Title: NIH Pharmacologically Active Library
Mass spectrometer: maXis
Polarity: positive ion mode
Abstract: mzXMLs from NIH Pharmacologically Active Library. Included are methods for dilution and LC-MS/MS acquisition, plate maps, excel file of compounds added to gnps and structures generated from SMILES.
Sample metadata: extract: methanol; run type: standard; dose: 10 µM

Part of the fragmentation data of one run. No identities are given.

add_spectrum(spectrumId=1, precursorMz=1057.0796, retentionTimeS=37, peaks={943.9985: 100, 136.0726: 63, 484.2057: 23, 833.5504: 22, 800.6897: 21, 944.9683: 20, 808.2203: 19, 945.0200: 17, 147.0492: 16, 779.9814: 15, 1021.9124: 14, 827.2986: 14, 107.9685: 13, 810.6270: 13, 928.1736: 10, 945.2421: 10, 897.9770: 9, 944.5508: 7})

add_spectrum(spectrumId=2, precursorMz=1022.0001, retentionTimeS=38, peaks={943.9775: 100, 420.1959: 51, 847.5958: 31, 765.9097: 23, 944.9799: 21, 790.0190: 19, 692.7343: 19, 945.9949: 18, 860.7189: 18, 651.6120: 16, 870.6567: 16, 947.0237: 15, 795.4886: 14})

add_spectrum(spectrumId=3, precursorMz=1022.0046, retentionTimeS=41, peaks={943.9726: 100, 944.9926: 43, 499.7757: 40, 977.9828: 39, 226.8322: 37, 135.0113: 34, 777.7033: 32, 892.6461: 30, 864.6466: 29, 103.0640: 27, 667.7293: 26, 658.7438: 25, 567.8030: 24, 931.8076: 24, 505.8095: 23, 372.1247: 21, 708.0458: 21, 946.0002: 21})

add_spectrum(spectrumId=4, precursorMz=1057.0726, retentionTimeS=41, peaks={943.9981: 100, 136.0716: 38, 136.0981: 28, 285.1134: 25, 918.6349: 25, 443.0312: 25, 813.5303: 25, 539.7634: 21, 616.7543: 19, 732.0198: 19, 945.0198: 19, 944.7641: 18, 731.6644: 18, 754.6422: 16, 862.4357: 15, 939.0344: 14, 1038.9189: 14, 944.1279: 13})

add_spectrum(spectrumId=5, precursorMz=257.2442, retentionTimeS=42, peaks={134.9536: 100, 167.0868: 52, 116.1077: 51, 165.8952: 46, 123.9414: 45, 145.1246: 44, 64.9870: 39, 152.9653: 38, 90.9491: 33, 153.9663: 33})

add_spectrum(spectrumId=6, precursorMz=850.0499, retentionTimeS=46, peaks={808.0098: 100, 431.9413: 33, 810.0035: 31, 543.9798: 28, 636.0020: 28, 544.9691: 26, 243.1223: 25, 254.9693: 25, 622.7004: 25, 696.0120: 25, 583.9709: 24, 808.9899: 23, 175.9910: 23, 455.9308: 22, 446.8730: 20, 770.0518: 20, 432.9181: 19, 675.9944: 19})

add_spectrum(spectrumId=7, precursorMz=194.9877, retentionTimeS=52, peaks={138.9520: 100, 168.9212: 44, 134.9375: 43})

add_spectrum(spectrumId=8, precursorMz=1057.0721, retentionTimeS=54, peaks={136.0731: 100, 943.9947: 67, 945.0109: 43, 741.9247: 26, 647.2653: 24, 134.0442: 23, 563.7417: 22, 947.0240: 18, 1037.9069: 18, 618.6744: 17, 637.8358: 17, 575.1214: 16, 712.6512: 16, 616.7698: 15, 949.5860: 15, 815.0022: 15, 663.0375: 14, 816.9922: 14})

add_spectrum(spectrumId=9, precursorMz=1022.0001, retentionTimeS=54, peaks={943.9982: 100, 943.9563: 94, 753.6265: 38, 696.7267: 33, 231.0970: 29, 519.9771: 29, 716.8495: 27, 512.7767: 26, 945.9927: 24, 719.0788: 23, 944.9346: 23, 922.0414: 22, 985.0927: 22, 735.6924: 20, 774.9480: 16, 547.4534: 15, 902.0018: 14, 1005.9859: 13})

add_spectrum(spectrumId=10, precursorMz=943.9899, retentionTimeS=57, peaks={943.9869: 100, 481.4767: 27, 432.4669: 27, 703.5782: 22, 464.8478: 21, 443.8195: 20, 698.4981: 19, 474.1631: 18, 820.6426: 18, 637.0969: 18, 839.1279: 18, 508.8495: 17, 659.2400: 17, 790.0246: 17, 807.9940: 17, 437.1775: 16, 474.8135: 14, 611.6396: 14})

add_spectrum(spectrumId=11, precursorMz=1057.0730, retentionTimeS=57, peaks={943.9792: 100, 136.0913: 46, 136.0704: 43, 755.6766: 43, 285.1338: 38, 881.7681: 38, 945.9949: 31, 301.2074: 30, 945.0096: 27, 736.8912: 24, 455.1450: 22, 645.8228: 21, 1022.0332: 21, 749.9426: 20, 944.8872: 19, 1037.3807: 19, 946.1663: 18, 977.9360: 17})

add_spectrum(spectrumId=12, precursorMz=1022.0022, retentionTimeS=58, peaks={943.9912: 100, 944.9827: 46, 922.0049: 29, 253.1008: 28, 236.9765: 27, 288.1024: 25, 100.9973: 25, 928.5435: 23, 101.0113: 22, 832.7921: 17, 733.6853: 16, 946.0133: 16, 925.8890: 15, 677.9884: 15, 797.9492: 15, 639.9284: 14, 947.0114: 10, 943.0405: 5})

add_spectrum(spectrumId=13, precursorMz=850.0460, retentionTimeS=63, peaks={808.0041: 100, 461.0023: 23, 774.9312: 22, 812.3789: 21, 664.7656: 20, 526.7614: 19, 462.7432: 18, 433.1501: 16, 372.0520: 16, 676.9832: 15, 495.7307: 14, 809.0070: 14, 431.9497: 14, 635.9579: 14, 349.7907: 13, 710.7394: 13, 543.9660: 12, 675.9862: 12})

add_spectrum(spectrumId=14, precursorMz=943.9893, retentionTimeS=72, peaks={943.9839: 100, 740.3749: 29, 425.4715: 28, 855.1050: 22, 921.9799: 22, 501.3927: 21, 828.2437: 21, 258.1479: 21, 596.7283: 19, 537.1406: 17, 585.7426: 17, 600.7169: 16, 654.6387: 15, 914.0930: 15, 527.9178: 12, 721.6696: 12, 628.8098: 12, 743.0148: 12})

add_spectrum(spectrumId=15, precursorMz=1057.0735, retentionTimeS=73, peaks={943.9916: 100, 136.0728: 57, 945.0038: 27, 944.9532: 23, 329.2447: 21, 775.8957: 21, 270.8980: 19, 142.0457: 17, 840.9510: 16, 947.0178: 16, 737.9507: 15, 137.9271: 14, 790.0136: 14, 946.0258: 12, 947.9429: 12, 705.0204: 11, 989.9650: 11, 995.9522: 10})

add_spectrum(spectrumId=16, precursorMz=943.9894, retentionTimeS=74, peaks={944.0009: 100, 498.4734: 30, 132.9886: 24, 903.0064: 24, 150.9730: 24, 320.9229: 24, 730.8258: 21, 624.7886: 19, 769.6603: 19, 601.7225: 18, 672.7594: 18, 565.9509: 17, 619.6402: 17, 238.9632: 17, 316.8675: 16, 673.6890: 16, 540.7541: 15, 786.5883: 15})

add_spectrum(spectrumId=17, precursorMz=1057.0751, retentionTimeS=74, peaks={943.9903: 100, 136.0743: 61, 154.0875: 28, 1042.3104: 25, 355.0668: 24, 944.0820: 23, 660.6976: 22, 837.9180: 20, 1039.9458: 20, 741.6809: 19, 944.9352: 19, 944.9795: 19, 719.7729: 16, 574.5728: 15, 643.6954: 14, 994.4103: 14, 1004.8879: 14, 608.7294: 13})

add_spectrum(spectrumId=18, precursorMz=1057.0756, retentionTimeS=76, peaks={943.9872: 100, 136.0751: 90, 944.9807: 35, 137.0798: 26, 581.8806: 24, 945.9581: 23, 677.9832: 21, 945.0401: 20, 678.9786: 18, 1040.8966: 18, 217.8169: 18, 923.0083: 18, 138.0440: 17, 265.9381: 16, 949.5733: 15, 503.8646: 14, 815.4508: 14, 944.4711: 14})

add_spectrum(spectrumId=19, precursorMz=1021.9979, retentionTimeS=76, peaks={943.9830: 100, 944.0438: 49, 498.4821: 40, 944.9947: 34, 103.0580: 33, 528.4895: 33, 945.0546: 32, 102.9974: 30, 946.0218: 30, 564.7722: 29, 586.6965: 28, 743.6928: 27, 960.6947: 24, 559.4304: 22, 737.2856: 22, 994.5164: 21, 945.0396: 20, 762.5532: 19})

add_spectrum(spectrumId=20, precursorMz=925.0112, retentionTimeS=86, peaks={922.0094: 100, 923.0124: 45, 677.9747: 13, 789.9854: 11, 790.9982: 7, 565.9713: 5, 545.9532: 5, 321.9232: 4, 566.9505: 4, 453.9514: 4, 413.9243: 4, 238.9546: 3, 433.9404: 3})

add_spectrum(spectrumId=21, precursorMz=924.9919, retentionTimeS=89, peaks={922.0110: 100, 923.0133: 31, 789.9951: 13, 319.9317: 9, 790.9803: 6, 678.9766: 6, 565.9594: 6, 677.9817: 6, 453.9510: 5, 454.9366: 5, 247.9357: 4, 259.9192: 3, 657.9802: 3, 330.9516: 3})

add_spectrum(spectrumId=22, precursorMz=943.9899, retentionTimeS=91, peaks={943.9802: 100, 475.2514: 76, 552.1057: 29, 616.7643: 25, 902.9935: 25, 473.9809: 24, 679.8083: 24, 669.6081: 22, 498.5929: 21, 724.8379: 20, 564.7104: 20, 824.0554: 19, 866.6555: 18, 759.6152: 18, 430.1271: 17, 561.7440: 17, 658.9229: 17, 602.0881: 17})

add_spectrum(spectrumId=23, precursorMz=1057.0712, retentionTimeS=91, peaks={943.9836: 100, 136.0741: 84, 944.9926: 37, 945.0825: 22, 681.9689: 21, 382.8712: 18, 977.9613: 17, 944.1894: 15, 947.0048: 15, 576.8979: 15, 156.9442: 14, 811.3804: 14, 1039.9628: 14, 946.0067: 13, 637.8855: 13, 893.8123: 13, 943.1866: 12, 136.1423: 11})

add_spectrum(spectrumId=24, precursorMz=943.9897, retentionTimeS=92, peaks={943.9846: 100, 611.2014: 35, 368.7996: 29, 480.1323: 28, 416.3774: 27, 624.7035: 27, 404.9992: 24, 646.8902: 23, 901.9473: 21, 391.8495: 20, 790.0020: 20, 941.5126: 20, 665.8126: 20, 921.9924: 20, 733.9007: 18, 901.2122: 18, 706.2995: 16, 372.2746: 15})

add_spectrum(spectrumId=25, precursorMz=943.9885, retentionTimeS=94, peaks={943.9915: 100, 424.4783: 27, 452.0038: 24, 95.0138: 22, 688.7114: 18, 470.7798: 18, 550.9839: 17, 549.9099: 16, 677.9726: 16, 901.9951: 16, 680.0109: 16, 731.8748: 15, 597.2532: 15, 808.0050: 14, 829.9968: 13, 722.6266: 12, 618.7531: 11, 686.8844: 11})

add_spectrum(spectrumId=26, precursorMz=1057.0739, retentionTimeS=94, peaks={943.9842: 100, 944.9945: 47, 136.0716: 39, 943.8006: 21, 137.0798: 18, 140.0647: 18, 901.5050: 18, 931.6571: 18, 943.1624: 18, 483.4613: 17, 523.3134: 17, 135.0368: 17, 721.9152: 17, 327.0955: 16, 946.0212: 15, 726.8059: 15, 945.5538: 14, 790.1362: 13})

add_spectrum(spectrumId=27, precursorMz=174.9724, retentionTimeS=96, peaks={116.9744: 100, 107.0502: 54, 152.0313: 47, 138.9524: 46, 148.9403: 44, 156.9667: 39, 167.9705: 38, 120.9571: 33, 158.9529: 20})

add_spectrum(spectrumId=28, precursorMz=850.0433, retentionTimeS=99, peaks={807.9909: 100, 676.0003: 41, 308.9355: 39, 574.2771: 35, 808.9963: 33, 161.0148: 29, 250.9461: 29, 298.9321: 29, 714.7145: 29, 810.0082: 28, 808.3284: 26, 810.8203: 24, 798.1129: 22, 675.9641: 20, 789.9973: 20, 809.2228: 17, 676.9787: 16, 727.4562: 16})

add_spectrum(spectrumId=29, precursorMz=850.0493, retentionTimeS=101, peaks={808.0007: 100, 808.0552: 47, 693.8823: 39, 310.9924: 38, 431.9375: 36, 432.9433: 36, 808.2095: 35, 319.9340: 34, 369.4309: 33, 134.9976: 33, 548.6603: 33, 576.8125: 33, 675.9980: 33, 563.9720: 32, 153.9911: 31, 365.9274: 31, 601.0880: 31, 808.9855: 30})

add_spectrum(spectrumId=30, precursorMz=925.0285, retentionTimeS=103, peaks={922.0098: 100, 923.0096: 37, 677.9836: 13, 789.9901: 12, 565.9625: 8, 321.9225: 6, 790.9945: 4, 791.9644: 4, 268.9165: 4, 678.9918: 4, 453.9536: 3, 566.9600: 3})

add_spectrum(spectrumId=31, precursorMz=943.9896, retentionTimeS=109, peaks={943.9902: 100, 727.0751: 22, 134.9976: 19, 833.8901: 17, 529.0621: 16, 763.0266: 14, 808.3624: 13, 817.6697: 12, 833.4763: 12, 841.7540: 12, 380.8958: 12, 496.1123: 11, 634.1568: 11, 301.2077: 10, 503.8203: 10, 837.0140: 10, 747.5849: 8, 923.7591: 7})

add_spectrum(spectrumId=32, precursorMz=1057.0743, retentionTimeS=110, peaks={943.9864: 100, 136.0734: 62, 944.9998: 22, 1009.9611: 19, 227.0035: 18, 136.0472: 17, 592.5352: 16, 943.2795: 16, 461.8620: 15, 399.1648: 14, 750.1067: 14, 763.1036: 14, 385.8959: 13, 1038.9719: 13, 943.5118: 13, 1012.9551: 13, 598.9868: 12, 765.7395: 12})

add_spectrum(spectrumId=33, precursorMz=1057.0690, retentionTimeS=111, peaks={943.9958: 100, 136.0728: 32, 227.1085: 16, 944.9968: 14, 945.0084: 14, 115.0934: 13, 944.9686: 12, 787.1802: 12, 267.1407: 11, 590.4827: 11, 329.2404: 10, 1031.9076: 10, 773.6080: 10, 309.2715: 8, 771.7933: 8, 912.8541: 8, 915.9478: 8, 902.0309: 7})

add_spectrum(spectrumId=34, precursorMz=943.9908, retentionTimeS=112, peaks={943.9953: 100, 395.9818: 19, 480.4771: 19, 511.4210: 17, 628.7150: 17, 667.7506: 17, 395.9065: 16, 626.6954: 16, 562.7827: 14, 422.8562: 14, 619.8234: 14, 645.2110: 14, 498.4866: 13, 734.6994: 13, 811.7609: 13, 394.0395: 13, 454.9116: 13, 397.9764: 12})

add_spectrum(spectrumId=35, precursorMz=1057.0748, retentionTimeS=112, peaks={943.9930: 100, 136.0739: 37, 154.0849: 20, 137.0776: 19, 1039.9724: 19, 473.1799: 18, 175.9884: 17, 493.7829: 16, 806.1508: 15, 790.0136: 14, 884.7437: 14, 944.1167: 14, 347.1788: 14, 706.9507: 13, 755.6877: 13, 995.9232: 13, 821.9890: 11, 946.0319: 11})

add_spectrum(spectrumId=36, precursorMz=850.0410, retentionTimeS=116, peaks={807.9982: 100, 715.9644: 29, 712.7300: 28, 214.0119: 27, 597.7344: 26, 808.0681: 25, 809.9576: 22, 602.7961: 21, 450.7392: 20, 533.5571: 19, 598.6691: 19, 809.0037: 19, 543.9470: 19, 452.9477: 16, 468.7563: 16, 209.9433: 16, 684.9553: 16, 647.9026: 15})

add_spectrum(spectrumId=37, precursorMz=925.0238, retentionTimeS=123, peaks={922.0141: 100, 923.0140: 35, 677.9777: 8, 789.9855: 8, 678.9864: 6, 565.9634: 5, 790.9927: 4, 250.9166: 3})

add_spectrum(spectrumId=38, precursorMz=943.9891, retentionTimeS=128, peaks={943.9979: 100, 424.4828: 28, 431.8052: 27, 253.1105: 26, 588.8056: 17, 572.9327: 16, 781.6725: 15, 339.1523: 15, 518.6845: 14, 625.0972: 14, 628.7801: 11, 697.6887: 10, 923.4807: 9, 590.7197: 8, 209.8341: 7, 499.4828: 6, 637.2831: 6})

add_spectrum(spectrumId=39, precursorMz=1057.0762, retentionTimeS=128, peaks={136.0741: 100, 943.9885: 97, 140.0743: 35, 137.0789: 31, 945.0034: 30, 944.0890: 29, 945.9783: 28, 828.5762: 26, 727.0803: 25, 798.6976: 24, 887.4517: 24, 894.6049: 22, 342.9382: 22, 614.6957: 22, 789.9692: 22, 945.5120: 22, 136.0449: 21, 882.5609: 19})

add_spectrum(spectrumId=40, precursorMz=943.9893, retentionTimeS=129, peaks={943.9918: 100, 456.8450: 34, 528.2973: 29, 424.4825: 27, 757.6913: 27, 459.9259: 26, 766.9399: 26, 581.8710: 24, 902.2524: 24, 209.0418: 23, 339.8672: 23, 576.6830: 20, 740.0281: 20, 789.9797: 20, 845.7772: 18, 498.4998: 16, 63.0948: 13, 672.4492: 13})

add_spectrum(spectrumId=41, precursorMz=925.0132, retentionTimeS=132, peaks={922.0097: 100, 923.0140: 38, 789.9874: 14, 677.9756: 12, 321.9381: 8, 453.9442: 7, 545.9629: 6, 678.9626: 5, 565.9628: 5, 566.9506: 5, 791.0011: 5, 175.9864: 4, 229.9208: 4, 433.9484: 4, 340.9176: 4, 247.9283: 3, 925.0091: 3})

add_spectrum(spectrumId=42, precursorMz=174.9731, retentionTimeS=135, peaks={138.9507: 100, 90.9112: 38, 106.9617: 37, 156.9593: 37, 139.9494: 31})

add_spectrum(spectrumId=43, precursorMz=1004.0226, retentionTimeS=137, peaks={944.0023: 100, 504.9559: 57, 751.1429: 38, 943.9617: 32, 783.8447: 29, 995.6225: 29, 812.5500: 27, 928.4899: 25, 945.0139: 24, 922.3503: 18, 989.9595: 15, 524.4849: 14, 952.8893: 10, 325.1048: 5})

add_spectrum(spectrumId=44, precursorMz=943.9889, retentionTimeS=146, peaks={943.9886: 100, 508.8629: 21, 681.3249: 20, 745.6754: 20, 390.3618: 19, 789.9883: 19, 678.9683: 17, 716.9399: 17, 900.0239: 17, 790.9592: 16, 685.1800: 16, 357.8925: 15, 577.7686: 14, 664.5347: 14, 902.0002: 12, 766.6204: 11, 606.7222: 9, 126.0934: 9})

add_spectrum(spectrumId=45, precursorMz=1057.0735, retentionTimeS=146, peaks={943.9967: 100, 136.0746: 56, 944.9968: 50, 945.0110: 33, 943.2422: 23, 135.0461: 23, 602.7723: 22, 782.6907: 20, 578.7737: 20, 977.9152: 18, 1037.4064: 18, 1029.9003: 18, 861.6066: 16, 822.6337: 15, 667.6990: 14, 945.9800: 14, 473.1625: 14, 677.6257: 12})

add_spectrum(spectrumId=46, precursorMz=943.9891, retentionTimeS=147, peaks={943.9786: 100, 498.5046: 21, 546.9693: 20, 158.9731: 19, 380.2900: 19, 499.0869: 18, 693.8456: 16, 369.3276: 14, 618.2686: 14, 749.7795: 14, 765.1337: 14, 802.6230: 13, 834.0107: 13, 294.9262: 12, 616.5723: 12, 703.6473: 12, 566.6709: 12, 663.7400: 12})

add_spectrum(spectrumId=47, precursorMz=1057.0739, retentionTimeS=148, peaks={943.9802: 100, 136.0714: 48, 136.1146: 31, 152.0412: 30, 944.9939: 30, 137.0869: 28, 408.8338: 28, 114.1027: 24, 646.7997: 23, 917.9365: 22, 763.6259: 21, 887.5347: 21, 503.9007: 19, 733.6804: 19, 623.7543: 18, 902.0020: 17, 950.4512: 17, 944.3066: 17})

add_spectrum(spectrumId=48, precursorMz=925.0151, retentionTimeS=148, peaks={922.0101: 100, 923.0131: 29, 789.9875: 17, 565.9652: 12, 677.9717: 9, 321.9341: 5, 790.9741: 5, 675.9809: 4, 319.9289: 4, 228.9131: 4, 545.9622: 3, 238.9613: 3, 566.9454: 3})

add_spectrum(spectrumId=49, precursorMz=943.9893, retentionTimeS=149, peaks={943.9951: 100, 435.7640: 41, 414.3496: 32, 882.7205: 31, 411.3489: 28, 679.6534: 28, 940.9579: 28, 581.3098: 27, 589.6704: 25, 494.8451: 24, 730.4223: 22, 891.5356: 21, 820.0616: 20, 902.0079: 19, 659.3937: 16, 595.5428: 13, 151.9062: 12, 823.5764: 12})

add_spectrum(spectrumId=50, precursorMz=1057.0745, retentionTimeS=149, peaks={943.9925: 100, 136.0743: 72, 944.9739: 21, 944.1309: 18, 137.0729: 17, 154.0850: 17, 883.9864: 17, 944.0977: 16, 271.8817: 16, 946.0291: 15, 849.6778: 14, 1039.9600: 14, 526.2502: 13, 625.0823: 13, 730.6805: 13, 754.9003: 12, 949.6966: 12, 820.7401: 12})

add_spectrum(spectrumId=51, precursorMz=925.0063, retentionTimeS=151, peaks={922.0106: 100, 923.0139: 27, 789.9931: 13, 677.9728: 9, 321.9278: 5, 454.9327: 4, 791.0029: 4, 565.9709: 3})

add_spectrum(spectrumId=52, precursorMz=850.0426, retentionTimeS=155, peaks={807.9968: 100, 808.9847: 37, 635.9622: 34, 173.9953: 32, 409.7437: 30, 650.6726: 30, 238.9508: 29, 175.9990: 27, 342.2492: 25, 693.9871: 24, 808.1497: 24, 296.8640: 24, 411.9465: 22, 655.9724: 22, 676.0000: 21, 809.0309: 21, 485.6566: 20, 562.0842: 20})

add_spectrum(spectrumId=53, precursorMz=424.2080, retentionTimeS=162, peaks={198.0419: 100, 216.0541: 54, 170.0569: 32, 152.0403: 19, 197.0547: 19, 312.1339: 18, 58.0626: 17, 223.9071: 17, 313.2108: 17, 339.1934: 16, 311.1290: 16, 200.0443: 15, 53.9141: 13, 244.0883: 13, 353.1787: 13, 189.0518: 12, 199.0411: 12, 244.9971: 12})

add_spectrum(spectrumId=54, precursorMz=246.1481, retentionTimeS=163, peaks={136.0738: 100, 170.0457: 22, 142.0671: 16, 191.9199: 11, 151.0668: 11, 188.0545: 7, 143.8734: 4})

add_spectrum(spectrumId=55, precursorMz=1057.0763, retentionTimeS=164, peaks={943.9946: 100, 136.0722: 67, 944.9923: 46, 220.0670: 23, 796.0446: 22, 546.8666: 17, 775.5353: 17, 845.8063: 17, 824.7360: 17, 931.4875: 16, 137.0776: 16, 615.7173: 16, 943.6642: 15, 945.0832: 13, 804.3434: 12, 943.7620: 12, 562.4475: 11, 711.0155: 11})

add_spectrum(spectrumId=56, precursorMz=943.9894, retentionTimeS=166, peaks={136.0727: 100, 137.0659: 84, 655.9786: 81, 338.4121: 69, 623.7192: 66, 507.4990: 61, 565.9743: 61, 852.7435: 61, 729.7067: 60, 903.9692: 60, 219.9253: 57, 411.9504: 57, 107.9685: 54, 532.8315: 54, 751.8516: 52, 533.7278: 51, 543.7479: 51, 409.9210: 49})

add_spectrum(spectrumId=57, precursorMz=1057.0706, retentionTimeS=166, peaks={136.0718: 100, 943.9919: 77, 767.7451: 21, 154.0849: 19, 437.8145: 18, 279.1197: 16, 761.7950: 16, 596.6942: 15, 922.9964: 15, 946.0562: 15, 925.9557: 15, 267.1242: 14, 955.6797: 14, 279.1429: 14, 789.9744: 14, 947.9795: 14, 944.9669: 13, 138.0440: 13})

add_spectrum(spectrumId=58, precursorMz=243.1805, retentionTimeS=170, peaks={102.0903: 100, 202.1060: 45, 123.1158: 39, 216.9455: 32, 170.1521: 29, 186.0727: 28, 128.1135: 27, 214.9216: 26, 145.0476: 24, 71.9633: 24, 177.9318: 24, 99.0446: 22, 115.0486: 21, 146.0469: 21, 234.9557: 20, 158.0458: 19, 197.0604: 19, 128.9501: 19})

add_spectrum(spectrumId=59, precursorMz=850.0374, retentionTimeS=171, peaks={807.9933: 100, 809.0238: 71, 810.0267: 59, 235.1052: 40, 578.8314: 40, 712.7841: 39, 430.7758: 39, 636.7103: 37, 508.7688: 33, 339.9261: 32, 551.6807: 31, 616.7056: 31, 317.9348: 30, 406.0937: 30, 565.4727: 27, 813.6391: 27, 495.7220: 26, 665.0224: 24})

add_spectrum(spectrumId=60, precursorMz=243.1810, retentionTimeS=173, peaks={102.0913: 100, 123.1157: 74, 128.1065: 32, 103.0941: 29, 124.1201: 16, 101.9417: 11, 102.1187: 10, 201.7683: 10, 110.0968: 9, 184.1701: 9, 174.9814: 9, 132.9772: 8, 104.0993: 7, 121.0974: 7, 179.9127: 7, 74.0723: 7, 101.0234: 7, 186.0728: 7})
